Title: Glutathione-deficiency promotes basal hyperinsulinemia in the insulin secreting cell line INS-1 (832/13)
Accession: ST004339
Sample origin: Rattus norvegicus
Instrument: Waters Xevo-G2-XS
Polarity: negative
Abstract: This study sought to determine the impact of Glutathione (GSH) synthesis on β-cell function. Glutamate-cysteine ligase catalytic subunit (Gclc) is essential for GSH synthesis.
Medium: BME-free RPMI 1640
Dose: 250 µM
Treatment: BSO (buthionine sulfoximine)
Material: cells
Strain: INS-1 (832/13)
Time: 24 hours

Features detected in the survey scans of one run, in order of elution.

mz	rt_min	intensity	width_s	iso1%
469.202	8.74	5.4e3	73	-
221.031	8.74	4.9e3	7	-
683.267	8.78	1.0e4	6	32
248.973	8.79	6.8e3	3	-
280.105	8.80	6.8e3	30	-
280.101	8.81	6.8e3	3	-
232.922	8.83	5.0e4	2	-
274.879	8.84	7.0e3	2	-
233.926	8.85	6.7e3	3	-
294.883	8.86	9.4e3	8	-
256.962	8.88	1.2e4	10	-
309.101	8.90	5.2e3	96	-
286.910	8.91	7.0e3	2	-
232.925	8.92	6.0e4	2	-
286.914	8.92	7.1e3	2	-
248.973	8.93	7.4e3	10	-
280.101	8.95	6.2e3	7	-
248.970	9.02	7.5e3	6	-
286.910	9.06	8.7e3	10	-
274.883	9.07	9.3e3	2	-
256.958	9.08	1.5e4	7	-
234.917	9.13	2.7e4	3	-
274.879	9.13	1.0e4	16	20
286.914	9.15	8.9e3	4	-
265.149	9.15	5.6e3	5	-
248.973	9.17	7.5e3	6	-
280.101	9.19	5.7e3	6	17
221.028	9.20	5.5e3	3	-
258.922	9.24	5.9e3	28	-
273.889	9.27	5.6e3	50	-
221.031	9.28	6.4e3	19	-
177.902	9.29	6.6e3	68	-
221.028	9.30	5.7e3	4	-
248.970	9.34	8.2e3	11	-
194.905	9.34	2.0e4	64	-
286.914	9.34	9.8e3	6	-
256.962	9.35	1.8e4	3	-
256.958	9.37	1.9e4	5	18
274.879	9.38	1.3e4	4	-
221.031	9.38	6.5e3	11	-
280.105	9.38	5.0e3	5	-
274.883	9.39	1.3e4	8	-
449.157	9.40	5.6e3	31	-
248.973	9.40	8.2e3	11	-
256.962	9.41	1.9e4	2	-
234.914	9.43	2.7e4	5	10
248.973	9.46	8.4e3	3	-
197.994	9.47	6.6e3	59	-
156.943	9.47	5.5e3	66	-
286.914	9.50	9.7e3	4	-
173.956	9.53	2.2e4	56	-
336.897	9.53	9.5e3	49	-
221.028	9.54	6.3e3	3	-
256.962	9.54	2.3e4	5	-
196.992	9.55	5.5e4	61	-
258.922	9.55	6.4e3	18	-
178.982	9.55	5.8e3	71	-
294.884	9.55	1.2e4	45	15
352.857	9.55	6.0e3	37	-
256.958	9.56	2.2e4	10	17
370.868	9.56	1.3e4	33	24
310.901	9.56	9.5e3	40	-
155.946	9.56	7.5e3	61	-
316.927	9.56	5.2e3	44	-
274.879	9.56	1.6e4	17	22
214.913	9.56	7.9e3	52	-
292.890	9.57	5.0e4	39	17
208.933	9.57	1.4e4	64	-
286.910	9.57	1.3e4	12	19
210.931	9.57	6.2e3	68	-
221.031	9.64	6.1e3	13	-
473.282	9.69	5.1e3	12	-
325.512	9.70	2.4e4	7	-
421.226	9.70	1.3e4	13	24
293.178	9.70	3.9e4	9	16
297.152	9.70	1.6e4	16	20
265.146	9.70	1.2e4	16	14
426.259	9.70	9.7e3	10	-
398.233	9.70	5.5e3	10	-
469.284	9.71	2.9e4	10	23
513.309	9.71	1.5e4	11	-
307.194	9.71	8.9e3	10	18
557.335	9.71	7.3e3	12	-
425.258	9.72	5.2e4	9	-
183.011	9.72	1.3e4	8	10
417.209	9.73	5.0e3	11	29
321.210	9.74	5.1e3	10	23
256.962	9.74	8.8e3	6	-
256.237	9.76	5.0e4	15	9
295.263	9.76	2.2e4	20	-
282.251	9.76	1.5e4	16	-
269.249	9.76	1.1e4	9	20
248.973	9.91	6.7e4	41	-
269.249	9.97	6.4e3	7	22
212.223	10.00	3.3e4	38	-
212.339	10.00	8.7e3	16	-
300.952	10.04	5.4e3	46	-
95.978	10.07	2.0e4	30	-
96.976	10.07	1.6e4	25	-
166.982	10.07	5.8e3	9	-
173.956	10.08	1.6e4	17	-
174.954	10.08	1.2e4	20	-
242.101	10.08	6.1e3	6	-
140.998	10.08	5.8e3	37	-
268.132	10.08	5.0e3	4	-
198.991	10.08	9.1e3	19	-
197.994	10.09	1.4e4	20	-
178.983	10.09	3.2e4	24	12
221.031	10.09	2.8e4	6	-
77.968	10.09	8.8e3	24	-
78.960	10.09	7.6e3	22	-
242.104	10.09	6.2e3	19	-
256.962	10.10	2.6e4	5	-
232.925	10.13	3.6e4	26	-
292.891	10.13	6.0e3	10	-
269.249	10.14	6.8e3	4	-
256.962	10.15	2.3e4	2	-
233.923	10.15	5.0e3	18	-
256.958	10.20	2.2e4	5	-
135.944	10.20	9.7e3	99	-
269.249	10.20	8.2e3	13	21
232.922	10.24	2.8e4	3	-
256.962	10.24	1.8e4	11	-
238.094	10.24	5.5e3	14	-
254.983	10.25	7.8e3	44	-
269.246	10.27	7.7e3	3	20
237.090	10.31	6.7e4	59	10
248.079	10.35	5.5e3	30	31
325.366	10.51	5.5e3	79	-
242.104	10.52	5.2e3	9	-
221.031	10.54	1.0e4	6	-
269.249	10.58	5.6e3	7	-
256.962	10.62	1.3e4	20	-
256.958	10.63	1.1e4	4	21
221.031	10.67	9.5e3	14	-
269.246	10.72	5.2e3	2	-
221.028	10.75	8.5e3	3	20
232.922	10.77	1.9e4	3	-
269.246	10.77	5.9e3	2	-
269.249	10.79	6.1e3	4	20
232.925	10.84	1.8e4	3	-
256.958	10.84	1.2e4	4	16
221.028	10.89	7.7e3	10	-
269.249	10.90	5.8e3	4	-
269.246	10.97	6.7e3	13	21
256.962	10.98	1.1e4	8	-
232.922	10.99	1.8e4	9	-
269.249	11.03	6.6e3	4	-
269.246	11.07	5.8e3	4	-
256.958	11.08	1.1e4	5	-
221.028	11.08	6.8e3	3	-
232.925	11.09	1.8e4	3	-
232.922	11.13	2.7e4	7	13
232.922	11.20	2.2e4	4	-
221.031	11.21	6.7e3	9	-
269.249	11.24	6.0e3	6	-
232.925	11.29	2.5e4	6	-
269.246	11.30	5.9e3	2	-
221.028	11.35	6.8e3	5	-
269.246	11.40	6.1e3	7	26
221.031	11.44	6.3e3	4	-
232.925	11.46	3.3e4	3	-
254.905	11.48	7.1e3	30	-
254.908	11.50	7.5e3	3	-
232.922	11.54	3.8e4	6	-
269.249	11.54	6.1e3	7	-
254.905	11.57	8.2e3	5	-
269.246	11.58	5.8e3	6	25
232.925	11.63	4.9e4	7	-
256.962	11.65	2.0e4	6	-
254.905	11.65	7.9e3	2	-
337.200	11.69	5.3e3	2	-
269.249	11.71	6.6e3	4	-
232.925	11.72	4.7e4	2	-
269.246	11.74	6.2e3	7	-
135.944	11.75	5.5e3	3	-
232.922	11.79	4.9e4	3	-
282.251	11.79	7.4e3	33	-
256.958	11.86	2.5e4	3	-
232.922	11.88	5.4e4	3	-
269.246	11.88	6.1e3	2	-
254.905	11.89	1.0e4	13	-
